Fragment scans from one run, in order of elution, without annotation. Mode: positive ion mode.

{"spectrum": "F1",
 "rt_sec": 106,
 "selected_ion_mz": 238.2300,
 "msms": {"222.1859": 33, "221.1236": 64, "220.1895": 115, "196.9729": 280, "196.1265": 108, "195.2318": 78, "181.1635": 112, "180.1097": 36, "179.0412": 38, "178.0608": 132, "166.0929": 999, "155.2043": 69, "141.1052": 71, "139.1065": 517, "138.1216": 476, "126.1259": 146, "124.0487": 518, "113.1468": 95}}

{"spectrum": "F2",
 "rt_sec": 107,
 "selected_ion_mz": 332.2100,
 "msms": {"315.9571": 46, "315.1806": 539, "314.3138": 504, "297.2178": 82, "289.0338": 77, "287.2467": 999, "286.2040": 100, "276.2243": 73, "271.9753": 105, "270.0110": 69, "269.2118": 497, "257.2280": 89, "255.1980": 52, "251.2365": 298, "250.1961": 81, "247.9503": 108, "235.2533": 38, "197.2330": 47, "185.2208": 41, "169.0739": 73, "101.0948": 60, "99.0317": 41}}

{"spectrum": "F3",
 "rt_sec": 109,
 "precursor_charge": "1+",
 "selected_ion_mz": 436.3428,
 "msms": {"428.3531": 41, "420.0156": 33, "419.1911": 95, "418.2082": 302, "391.8663": 62, "391.2437": 999, "378.1376": 34, "376.9997": 47, "376.0306": 59, "375.2219": 44, "373.1420": 102, "354.9571": 56, "339.0997": 31, "296.1274": 43, "232.1011": 38, "193.1009": 33}}

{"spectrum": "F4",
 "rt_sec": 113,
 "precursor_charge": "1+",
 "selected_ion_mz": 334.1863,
 "msms": {"332.1896": 131, "317.2099": 672, "316.1927": 521, "299.2147": 309, "298.1455": 100, "293.1309": 140, "289.1884": 999, "274.9887": 125, "271.1951": 611, "253.2317": 299, "248.9685": 127, "225.1833": 111, "215.0721": 116, "187.1272": 107, "183.1129": 395, "169.1503": 111, "167.0598": 190, "157.1073": 313, "149.1651": 218, "123.0647": 212, "115.0214": 134, "99.0951": 206}}

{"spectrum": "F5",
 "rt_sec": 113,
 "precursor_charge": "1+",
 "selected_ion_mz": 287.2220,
 "msms": {"203.1290": 37, "185.1166": 52, "177.0675": 999, "128.9539": 66, "106.9127": 33}}

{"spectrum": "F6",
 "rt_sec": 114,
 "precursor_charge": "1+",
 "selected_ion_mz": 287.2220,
 "msms": {"270.0868": 63, "269.0717": 281, "261.1008": 63, "259.1811": 120, "251.2856": 35, "249.1183": 44, "246.2640": 100, "245.2148": 999, "242.2068": 169, "227.1378": 284, "225.0519": 37, "223.9524": 44, "223.0489": 97, "215.0903": 158, "213.0402": 35, "203.2173": 89, "197.1981": 96, "185.2285": 396, "177.0022": 193, "174.1596": 66, "155.0660": 42, "126.9421": 50}}

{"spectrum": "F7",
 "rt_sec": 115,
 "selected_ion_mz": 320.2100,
 "msms": {"303.1541": 632, "302.2291": 273, "298.9496": 40, "285.0795": 103, "279.7902": 124, "278.8438": 999, "275.2221": 49, "274.1270": 56, "261.0580": 110, "260.0484": 73, "256.8786": 132, "247.7993": 39, "246.1892": 56, "211.2203": 49, "197.0699": 61, "161.1463": 85, "152.9897": 79, "141.1328": 54, "138.9651": 146, "127.0626": 44, "123.1325": 53, "99.1130": 72}}

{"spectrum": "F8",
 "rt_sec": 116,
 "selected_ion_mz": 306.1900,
 "msms": {"289.1270": 680, "288.0961": 999, "271.1273": 169, "270.1819": 104, "265.0054": 101, "262.1103": 281, "261.1988": 209, "260.2777": 344, "253.1128": 105, "243.2715": 290, "234.0149": 361, "232.0750": 44, "218.8705": 249, "217.9800": 239, "216.0517": 122, "185.0938": 131, "156.1566": 199, "153.1770": 72, "144.0259": 69, "93.1268": 75}}

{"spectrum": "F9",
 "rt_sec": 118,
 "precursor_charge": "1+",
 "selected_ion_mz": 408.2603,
 "msms": {"391.1476": 536, "390.2242": 999, "373.3164": 115, "371.9190": 148, "365.0972": 134, "363.2809": 815, "362.1939": 101, "345.1727": 548, "334.3220": 101, "327.0089": 211, "323.2271": 126, "320.1461": 102, "319.0938": 107, "318.1891": 105, "315.2506": 110, "287.1432": 150, "278.2641": 146, "215.1224": 123, "115.0872": 136, "111.0235": 109, "99.1041": 194, "97.0505": 210}}

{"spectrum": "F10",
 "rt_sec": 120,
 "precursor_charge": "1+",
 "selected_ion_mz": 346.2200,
 "msms": {"329.2581": 782, "328.1907": 349, "311.2336": 208, "303.9930": 54, "302.2906": 75, "301.2651": 999, "300.1451": 72, "287.8983": 79, "287.1041": 263, "286.0531": 265, "284.3367": 108, "283.1838": 613, "271.8431": 68, "269.1785": 169, "267.8516": 78, "265.1714": 62, "262.0320": 122, "236.1255": 92, "211.1660": 75, "173.1592": 62, "155.2038": 90, "108.1492": 124}}

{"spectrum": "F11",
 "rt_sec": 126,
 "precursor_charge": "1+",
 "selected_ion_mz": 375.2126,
 "msms": {"359.1750": 999, "358.2765": 339, "341.1083": 259, "339.9861": 68, "331.9683": 111, "331.1992": 721, "313.2624": 665, "304.9889": 88, "295.2052": 81, "291.9081": 93, "287.3584": 79, "283.1698": 68, "277.0512": 81, "271.1706": 65, "255.1891": 61, "246.2007": 265, "243.0728": 74, "189.0433": 104, "169.0843": 186, "123.0486": 103, "108.9950": 83, "97.1030": 100}}

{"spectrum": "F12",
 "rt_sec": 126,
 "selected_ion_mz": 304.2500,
 "msms": {"244.8098": 258, "164.9296": 999, "148.0007": 281, "137.9903": 290, "137.8228": 327, "114.9881": 292, "96.8984": 313}}

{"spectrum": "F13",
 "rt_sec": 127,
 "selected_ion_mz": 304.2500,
 "msms": {"295.8270": 117, "287.1370": 999, "286.1252": 439, "272.9934": 186, "261.9502": 141, "260.0349": 90, "258.1989": 102, "247.1542": 127, "245.1665": 42, "244.0828": 370, "241.2963": 387, "197.0405": 82, "195.1101": 115, "183.2044": 144, "164.1139": 93, "156.1365": 103, "132.1760": 83, "100.8564": 46}}

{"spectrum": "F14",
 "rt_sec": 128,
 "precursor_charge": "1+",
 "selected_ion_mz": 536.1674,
 "msms": {"503.1057": 32, "415.0362": 454, "359.0283": 154, "344.9759": 208, "341.0172": 72, "299.0615": 999, "281.0509": 548, "239.0947": 62, "225.0426": 42, "223.0634": 86, "221.0841": 101, "167.0553": 174, "149.0448": 470}}

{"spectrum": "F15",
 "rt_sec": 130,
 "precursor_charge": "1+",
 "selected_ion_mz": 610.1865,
 "msms": {"418.9951": 92, "415.0364": 89, "400.9842": 93, "355.0697": 999, "344.9757": 50, "299.0614": 204, "285.0093": 307, "281.0508": 117, "239.0946": 179, "221.0840": 248, "167.0553": 60, "149.0448": 146}}

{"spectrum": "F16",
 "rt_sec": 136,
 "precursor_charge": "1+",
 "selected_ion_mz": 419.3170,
 "msms": {"410.8949": 144, "403.1759": 526, "402.1500": 858, "384.3444": 211, "377.1078": 258, "375.2490": 424, "360.2156": 353, "357.1718": 999, "339.2265": 128, "338.0767": 190, "337.2351": 124, "336.2625": 142, "299.1147": 123, "290.2413": 380, "276.2482": 213, "275.1929": 253, "213.1478": 109, "177.1949": 159, "171.1094": 215, "169.1017": 146, "157.0307": 143, "128.0960": 189}}

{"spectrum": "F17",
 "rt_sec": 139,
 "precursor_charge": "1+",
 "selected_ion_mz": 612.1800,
 "msms": {"420.9905": 100, "417.0351": 140, "402.9827": 139, "357.0670": 999, "356.0702": 315, "355.0696": 573, "346.9722": 59, "301.0586": 166, "300.0602": 60, "299.0608": 188, "287.0061": 192, "286.0094": 103, "285.0090": 280, "283.0483": 70, "281.0517": 95, "241.0911": 66, "240.0950": 68, "239.0951": 149, "223.0808": 123, "221.0840": 287, "167.0555": 93, "149.0447": 206}}

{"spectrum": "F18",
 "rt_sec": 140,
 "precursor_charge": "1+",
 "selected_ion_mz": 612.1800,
 "msms": {"595.1946": 72, "594.2285": 73, "579.3307": 68, "373.1512": 54, "357.0760": 999, "356.0971": 353, "355.1095": 464, "283.0660": 32, "282.1341": 30, "281.1591": 42, "221.1343": 48}}

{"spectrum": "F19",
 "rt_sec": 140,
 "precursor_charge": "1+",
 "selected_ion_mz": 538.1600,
 "msms": {"417.0343": 778, "416.0378": 106, "415.0357": 105, "361.0251": 201, "346.9734": 292, "345.9760": 80, "344.9763": 116, "343.0154": 80, "301.0585": 999, "300.0620": 480, "299.0614": 840, "283.0479": 573, "282.0512": 249, "281.0511": 523, "241.0914": 67, "239.0938": 89, "223.0640": 108, "221.0837": 115, "167.0553": 338, "151.0415": 217, "150.0435": 73, "149.0448": 848}}

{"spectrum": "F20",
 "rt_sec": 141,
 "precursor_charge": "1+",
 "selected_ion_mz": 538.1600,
 "msms": {"521.1163": 999, "519.6645": 33, "505.2189": 358, "504.3781": 30, "283.0921": 135, "282.0326": 51, "281.0613": 97}}

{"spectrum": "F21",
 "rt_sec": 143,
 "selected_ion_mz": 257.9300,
 "msms": {"241.9926": 54, "241.1938": 999, "240.1145": 722, "239.1638": 206, "231.2181": 38, "217.0023": 398, "215.9979": 77, "214.2105": 76, "213.1837": 77, "208.0872": 68, "200.1594": 123, "197.9783": 107, "197.2180": 190, "186.1113": 32, "183.0433": 108, "181.2090": 45, "173.1714": 35, "170.1754": 40, "164.1205": 35, "127.0715": 32, "111.1439": 66, "100.0788": 75}}

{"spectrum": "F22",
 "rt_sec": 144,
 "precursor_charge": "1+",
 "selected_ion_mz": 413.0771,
 "msms": {"404.0296": 427, "395.4770": 615, "383.0262": 174, "377.1425": 142, "369.1866": 213, "368.1834": 323, "367.4402": 287, "354.7320": 210, "354.0227": 168, "353.0381": 363, "350.1392": 229, "338.3358": 198, "336.2819": 128, "325.1266": 175, "314.9933": 159, "289.1101": 146, "273.2797": 236, "269.2429": 999, "255.2493": 331, "241.1559": 164, "204.2010": 127, "129.0018": 174}}

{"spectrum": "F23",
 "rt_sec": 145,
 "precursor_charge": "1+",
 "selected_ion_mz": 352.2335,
 "msms": {"336.1410": 62, "335.2303": 289, "334.3168": 999, "308.2102": 86, "307.2284": 72, "294.1531": 124, "293.0399": 75, "292.0857": 276, "291.1110": 70, "289.1540": 692, "278.2851": 181, "255.2968": 127, "253.9920": 110, "225.1986": 79, "224.0347": 60, "197.2519": 58, "181.2002": 65, "177.1876": 74, "123.1663": 134, "113.1229": 269, "99.0405": 119, "97.0876": 196}}

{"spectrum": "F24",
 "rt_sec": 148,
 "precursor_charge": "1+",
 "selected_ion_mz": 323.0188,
 "msms": {"323.0180": 999, "305.0269": 19, "304.8737": 9, "304.0229": 43, "295.0223": 29, "251.0332": 20, "233.7847": 10, "174.9681": 9, "128.9140": 7, "127.0921": 8}}

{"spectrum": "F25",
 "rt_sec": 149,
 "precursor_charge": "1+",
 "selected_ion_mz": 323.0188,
 "msms": {"306.1538": 242, "305.2418": 999, "288.1909": 73, "287.3479": 74, "281.9780": 195, "279.1409": 283, "277.0742": 350, "263.2837": 240, "262.0551": 218, "261.1393": 45, "251.2672": 141, "239.2695": 85, "238.2069": 76, "233.1450": 64, "231.1194": 153, "214.1499": 98, "207.0766": 172, "181.2101": 53, "169.0778": 45, "154.1668": 71, "123.1169": 133, "101.0617": 45}}

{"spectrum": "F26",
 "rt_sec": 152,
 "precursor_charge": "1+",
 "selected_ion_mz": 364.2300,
 "msms": {"347.1457": 384, "346.2161": 999, "323.0665": 124, "320.6534": 242, "319.2093": 218, "305.0376": 196, "301.1464": 518, "283.0065": 173, "273.7697": 95, "265.1860": 106, "261.2061": 107, "251.1620": 216, "248.1281": 135, "247.1767": 119, "243.1358": 127, "241.1920": 222, "219.2793": 112, "169.0763": 323, "123.1150": 208, "109.0965": 86, "101.1233": 158, "99.0984": 149}}

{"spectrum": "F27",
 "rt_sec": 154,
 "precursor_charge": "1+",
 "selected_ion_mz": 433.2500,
 "msms": {"416.1653": 372, "415.1629": 999, "405.2819": 69, "388.2704": 472, "387.2318": 100, "373.2560": 112, "369.3121": 97, "357.1624": 93, "353.0819": 70, "352.3421": 196, "345.1157": 119, "335.0056": 308, "329.2087": 71, "323.0785": 329, "321.8760": 120, "321.0296": 420, "307.8457": 89, "307.2214": 77, "261.3026": 67, "209.0207": 113, "195.1619": 87, "137.1495": 68}}

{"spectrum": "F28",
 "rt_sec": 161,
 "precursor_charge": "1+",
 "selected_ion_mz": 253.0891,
 "msms": {"236.2397": 104, "235.0931": 999, "225.1773": 63, "217.0714": 35, "211.0493": 67, "207.0988": 149, "197.0528": 56, "196.1048": 177, "195.0750": 96, "193.1335": 41, "189.1268": 34, "181.1744": 152, "178.1728": 33, "147.0923": 31, "141.1439": 42, "140.1671": 40, "139.1539": 46, "138.0662": 96, "59.0569": 36}}

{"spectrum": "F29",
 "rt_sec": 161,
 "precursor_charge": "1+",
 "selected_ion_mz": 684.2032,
 "msms": {"590.1152": 37, "490.8567": 36, "474.9981": 46, "429.0849": 55, "418.9963": 86, "400.9830": 58, "359.0280": 999, "355.0697": 356, "344.9793": 62, "341.0168": 443, "324.9860": 42, "299.0609": 252, "291.9240": 36, "285.0096": 402, "281.0501": 137, "239.0951": 180, "237.2919": 34, "225.0425": 430, "223.0626": 62, "221.0837": 357, "167.0551": 162, "149.0447": 490}}

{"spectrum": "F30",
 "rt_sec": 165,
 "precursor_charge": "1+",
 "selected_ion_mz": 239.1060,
 "msms": {"221.0826": 999, "211.1600": 76, "207.2026": 31, "195.2359": 31, "193.9915": 34, "193.1784": 138, "189.0379": 30, "181.1591": 49, "179.1995": 62, "177.1261": 101, "167.1824": 57, "165.9697": 64, "155.1322": 62, "133.1351": 179, "131.0986": 69, "89.1177": 31}}

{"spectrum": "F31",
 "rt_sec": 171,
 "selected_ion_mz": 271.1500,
 "msms": {"253.2051": 485, "235.1697": 164, "225.8914": 101, "225.1330": 999, "217.2178": 34, "215.0720": 77, "211.1792": 36, "207.2639": 38, "197.1311": 211, "195.1260": 34, "179.1151": 52, "169.1189": 98, "167.1597": 45, "158.1412": 31, "153.0929": 60, "141.0630": 55}}

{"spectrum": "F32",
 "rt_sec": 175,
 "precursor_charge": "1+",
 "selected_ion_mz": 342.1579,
 "msms": {"325.1451": 999, "324.2354": 500, "323.3340": 34, "310.2626": 30, "307.1454": 50, "306.2959": 32, "298.2018": 45, "297.1560": 281, "296.2663": 50, "286.1382": 62, "281.1323": 138, "279.2378": 60, "240.1755": 32, "239.1315": 31, "212.9789": 180, "201.0766": 30}}

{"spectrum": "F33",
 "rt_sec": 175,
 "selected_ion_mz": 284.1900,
 "msms": {"267.8221": 62, "267.1428": 999, "266.1834": 442, "265.1809": 71, "249.1850": 108, "248.1896": 113, "240.1213": 47, "239.1323": 427, "238.1576": 178, "224.1785": 39, "222.1407": 36, "220.0910": 34}}

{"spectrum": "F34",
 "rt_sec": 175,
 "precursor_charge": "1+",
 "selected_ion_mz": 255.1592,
 "msms": {"174.1487": 999, "156.1382": 118}}

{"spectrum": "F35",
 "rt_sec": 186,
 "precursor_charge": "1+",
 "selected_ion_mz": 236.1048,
 "msms": {"236.1046": 999, "219.1019": 250, "218.1166": 8, "178.0627": 228, "177.0549": 14, "150.0315": 17, "97.0887": 148}}

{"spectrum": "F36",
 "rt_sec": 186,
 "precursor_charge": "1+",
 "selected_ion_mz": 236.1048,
 "msms": {"219.9085": 31, "219.0440": 999, "218.1329": 230, "217.1042": 102, "208.1544": 39, "201.0663": 55, "193.1869": 34, "178.0853": 37, "97.0494": 87}}

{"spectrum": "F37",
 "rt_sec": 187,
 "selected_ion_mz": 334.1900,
 "msms": {"317.1296": 999, "316.1507": 560, "299.0664": 320, "289.1237": 342, "288.3588": 107, "271.1390": 268, "253.1220": 168, "243.1532": 116, "204.1096": 108, "171.1547": 147, "169.1014": 143, "167.1163": 63, "155.1370": 67, "153.1027": 63, "149.0280": 94, "115.1528": 67, "113.0825": 103, "111.0778": 67, "109.1107": 83, "101.0498": 119, "99.1112": 102, "97.0548": 117}}

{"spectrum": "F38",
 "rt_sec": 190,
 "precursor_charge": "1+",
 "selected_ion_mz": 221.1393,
 "msms": {"204.1955": 43, "203.1411": 233, "193.1121": 48, "179.0742": 999, "175.1451": 41, "163.0813": 42, "161.0929": 222, "149.0733": 42, "137.1417": 96, "125.1078": 33, "87.0381": 35}}

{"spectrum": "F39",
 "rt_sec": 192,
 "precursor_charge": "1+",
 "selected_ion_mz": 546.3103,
 "msms": {"537.4821": 264, "529.2739": 647, "528.2959": 945, "511.3343": 254, "510.3658": 109, "501.2986": 999, "500.3438": 336, "499.3311": 69, "493.3456": 98, "483.3367": 258, "479.2916": 103, "477.1509": 175, "469.1955": 108, "465.3261": 76, "458.3166": 100, "443.2108": 118, "425.2427": 79, "328.9857": 80, "165.0014": 141, "141.1315": 69, "136.1277": 67, "123.0519": 156}}

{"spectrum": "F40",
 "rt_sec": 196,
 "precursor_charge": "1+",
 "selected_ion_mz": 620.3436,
 "msms": {"611.6566": 999, "603.3870": 514, "602.4751": 258, "597.8750": 43, "589.5559": 38, "585.4570": 124, "584.5876": 38, "575.5369": 106, "567.2186": 57, "517.3807": 34}}

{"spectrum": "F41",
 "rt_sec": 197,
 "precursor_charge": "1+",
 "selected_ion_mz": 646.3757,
 "msms": {"637.4904": 107, "631.6709": 96, "629.5058": 999, "628.4439": 197, "619.5264": 125, "614.4034": 118, "611.5073": 681, "602.8057": 195, "572.4136": 97, "565.2225": 679, "564.2610": 353, "563.6356": 155, "553.3414": 93, "538.9987": 98, "523.2809": 116, "483.2134": 115, "482.2232": 310, "481.2082": 125, "432.3128": 90, "377.3863": 109, "339.2137": 150, "215.1096": 93}}

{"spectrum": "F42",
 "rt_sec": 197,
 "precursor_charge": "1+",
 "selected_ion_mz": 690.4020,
 "msms": {"681.8502": 47, "679.8922": 44, "673.5143": 336, "659.4839": 31, "655.4539": 175, "631.2944": 61, "630.0005": 51, "628.9313": 42, "611.3736": 66, "609.1744": 999, "608.1932": 153, "607.3072": 97, "558.3002": 43, "527.1444": 239, "526.3821": 133, "502.6136": 42, "479.3014": 52, "474.4785": 47, "461.4203": 47, "444.2822": 65, "435.1039": 36, "347.3108": 43}}

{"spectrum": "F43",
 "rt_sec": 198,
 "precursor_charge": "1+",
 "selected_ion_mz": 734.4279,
 "msms": {"721.4315": 54, "609.7892": 65, "553.2115": 53, "548.6041": 50, "541.5788": 51, "487.7728": 62, "444.1182": 57, "436.8756": 54, "339.0353": 59, "325.0239": 999, "324.0400": 422, "292.1049": 52, "271.0100": 50, "268.9983": 224, "259.1518": 92, "257.0372": 100, "243.0214": 635, "242.0402": 63, "215.1273": 125, "175.0326": 104, "161.0182": 489, "160.0345": 413}}

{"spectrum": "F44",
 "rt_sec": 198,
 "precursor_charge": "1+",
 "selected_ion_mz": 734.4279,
 "msms": {"717.5341": 82, "699.5547": 52, "653.2286": 186, "652.0773": 94, "585.1831": 73, "571.1123": 999, "570.0712": 409}}

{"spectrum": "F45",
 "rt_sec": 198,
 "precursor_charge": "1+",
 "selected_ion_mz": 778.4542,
 "msms": {"718.4849": 241, "668.3107": 361, "609.9152": 256, "561.5405": 241, "502.2467": 295, "427.0809": 257, "351.3781": 281, "273.7288": 270, "268.9974": 562, "215.1271": 999, "213.8964": 274, "190.1371": 239, "184.9525": 245, "158.0125": 301, "151.8159": 218, "132.1508": 285, "126.0803": 249, "101.0295": 238}}

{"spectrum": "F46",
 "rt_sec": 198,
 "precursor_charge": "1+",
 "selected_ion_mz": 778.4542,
 "msms": {"770.1237": 40, "761.6046": 254, "743.6293": 199, "734.2323": 179, "733.3434": 39, "720.0398": 36, "718.2761": 70, "697.1464": 295, "696.1110": 285, "695.2717": 63, "681.7213": 39, "673.5957": 38, "615.1960": 425, "614.1268": 999, "612.9755": 305, "598.1559": 65, "531.0651": 59, "515.1637": 87, "435.3479": 46, "433.1970": 54, "347.2991": 37, "215.2304": 96}}

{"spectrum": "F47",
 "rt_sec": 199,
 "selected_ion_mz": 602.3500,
 "msms": {"593.9251": 46, "585.3712": 104, "584.4185": 107, "567.3959": 132, "543.1126": 50, "542.1891": 271, "528.2982": 44, "526.1506": 105, "521.1467": 268, "520.1108": 999, "519.1459": 201, "503.2561": 128, "479.3823": 50, "471.3667": 48, "439.1553": 223, "438.1386": 803, "437.2719": 122, "384.1390": 56, "356.2267": 74, "340.1781": 46, "339.0757": 43, "330.1992": 46}}

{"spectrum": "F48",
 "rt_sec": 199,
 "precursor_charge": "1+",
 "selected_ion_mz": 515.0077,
 "msms": {"268.9983": 517, "186.9952": 999, "104.9923": 362}}

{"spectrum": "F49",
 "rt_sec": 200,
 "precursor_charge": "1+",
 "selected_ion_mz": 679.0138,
 "msms": {"268.9983": 999, "186.9951": 406, "104.9922": 116}}

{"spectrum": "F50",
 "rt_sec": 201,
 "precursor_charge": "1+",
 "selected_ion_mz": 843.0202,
 "msms": {"783.1664": 39, "761.1259": 663, "760.1628": 54, "679.9939": 71, "679.0519": 999, "597.1354": 80, "514.9904": 199}}

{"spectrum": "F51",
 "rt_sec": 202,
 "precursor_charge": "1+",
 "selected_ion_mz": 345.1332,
 "msms": {"345.1303": 999, "315.0840": 19, "271.1489": 17, "271.0944": 400, "262.9815": 30, "213.1093": 44, "213.0523": 189, "199.0368": 50, "197.0784": 68, "183.0631": 15, "179.0680": 12, "139.0732": 14, "137.0570": 40, "123.0418": 48, "104.9924": 55}}

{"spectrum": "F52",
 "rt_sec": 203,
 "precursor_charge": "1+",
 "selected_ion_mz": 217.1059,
 "msms": {"200.1137": 120, "199.1120": 323, "198.1992": 36, "187.1311": 514, "186.2024": 97, "183.1674": 48, "172.0694": 407, "156.0620": 714, "155.1113": 321, "153.1094": 103, "152.0671": 53, "138.0837": 693, "134.9901": 43, "125.1505": 197, "123.0639": 120, "113.0541": 575, "112.1106": 34, "111.0705": 69, "99.1293": 41, "98.0470": 999, "95.0819": 56, "83.0601": 443}}

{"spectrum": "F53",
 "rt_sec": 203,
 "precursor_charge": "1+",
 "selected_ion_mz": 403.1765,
 "msms": {"373.1227": 30, "329.1601": 166, "329.1339": 165, "271.1479": 31, "271.0943": 999, "255.1199": 217, "237.1087": 31, "213.0521": 40, "211.0939": 101, "211.0732": 41, "199.0365": 237, "197.0782": 278, "197.0571": 116, "195.0990": 107, "195.0781": 50, "183.0628": 97, "181.0833": 112, "154.0389": 47, "151.0728": 31, "138.0650": 31, "137.0572": 206, "123.0416": 220}}

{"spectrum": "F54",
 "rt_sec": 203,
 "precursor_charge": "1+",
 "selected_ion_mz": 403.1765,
 "msms": {"395.3393": 42, "386.2856": 46, "385.1327": 56, "371.3120": 61, "345.2422": 78, "343.2969": 61, "329.2043": 825, "311.2401": 53, "271.1314": 999, "269.1983": 56, "255.2045": 194, "251.1681": 48, "213.1138": 38, "211.1445": 176, "199.0042": 134, "197.0775": 289, "195.1941": 127, "183.0697": 35, "181.1645": 71, "139.1514": 38, "137.0231": 118, "122.9928": 77}}

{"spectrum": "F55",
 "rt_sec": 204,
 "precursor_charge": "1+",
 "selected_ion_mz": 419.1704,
 "msms": {"419.1678": 629, "402.9840": 69, "387.1436": 94, "345.1300": 568, "287.0885": 561, "285.1079": 96, "271.0941": 999, "255.1195": 130, "227.1267": 133, "227.0679": 168, "213.1079": 180, "213.0519": 978, "211.0728": 105, "199.0351": 109, "197.0798": 169, "197.0571": 92, "195.0992": 89, "181.0805": 88, "175.0326": 99, "137.0575": 191, "128.9525": 95, "123.0418": 320}}

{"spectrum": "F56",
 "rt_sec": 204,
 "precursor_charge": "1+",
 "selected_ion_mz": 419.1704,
 "msms": {"402.3060": 34, "387.2170": 121, "385.3314": 41, "361.3246": 54, "345.1678": 999, "331.3302": 33, "329.1885": 56, "327.1418": 132, "287.1460": 419, "285.2267": 88, "275.2953": 35, "271.1549": 555, "249.2610": 36, "227.1041": 220, "213.0233": 286, "211.2183": 85, "199.1402": 46, "197.0665": 98, "175.1456": 48, "154.0222": 31, "137.0300": 37, "123.0330": 37}}

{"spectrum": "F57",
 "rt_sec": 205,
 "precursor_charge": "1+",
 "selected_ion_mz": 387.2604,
 "msms": {"313.1640": 35, "255.1201": 110, "195.0990": 66, "183.0626": 93, "181.0833": 55, "171.1491": 999}}

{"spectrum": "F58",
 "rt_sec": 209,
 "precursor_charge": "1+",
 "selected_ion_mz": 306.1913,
 "msms": {"289.2154": 221, "288.1788": 999, "271.2888": 144, "265.1296": 189, "262.0025": 236, "261.1576": 654, "257.2242": 114, "243.2300": 537, "240.8178": 85, "232.0771": 394, "203.1171": 85, "201.0333": 106, "199.1772": 72, "195.2177": 81, "189.9962": 87, "187.0004": 79, "177.1815": 225, "152.1958": 73, "143.0940": 188, "101.0916": 127, "97.0695": 77, "90.1060": 176}}

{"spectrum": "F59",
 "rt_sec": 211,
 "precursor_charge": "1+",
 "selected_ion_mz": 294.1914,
 "msms": {"174.1486": 999, "144.9260": 601, "135.9968": 579, "112.0847": 490, "100.0152": 476}}

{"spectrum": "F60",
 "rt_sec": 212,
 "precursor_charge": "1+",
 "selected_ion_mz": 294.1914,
 "msms": {"294.1878": 60, "277.2699": 130, "250.2214": 136, "249.2135": 268, "241.1323": 84, "238.2457": 132, "235.1454": 59, "232.2017": 60, "231.1315": 999, "230.0757": 77, "222.2378": 67, "220.2511": 559, "197.0487": 79, "181.1901": 324, "177.9562": 57, "166.0710": 105, "141.1369": 107, "132.0919": 47, "122.9963": 289, "113.0322": 199, "99.0785": 44, "97.0975": 55}}

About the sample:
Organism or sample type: Homo sapiens
Instrument: LTQ Orbitrap Velos
Time: 0 h
Treatment: mock infection
Material: primary human airway epithelial cells
Method: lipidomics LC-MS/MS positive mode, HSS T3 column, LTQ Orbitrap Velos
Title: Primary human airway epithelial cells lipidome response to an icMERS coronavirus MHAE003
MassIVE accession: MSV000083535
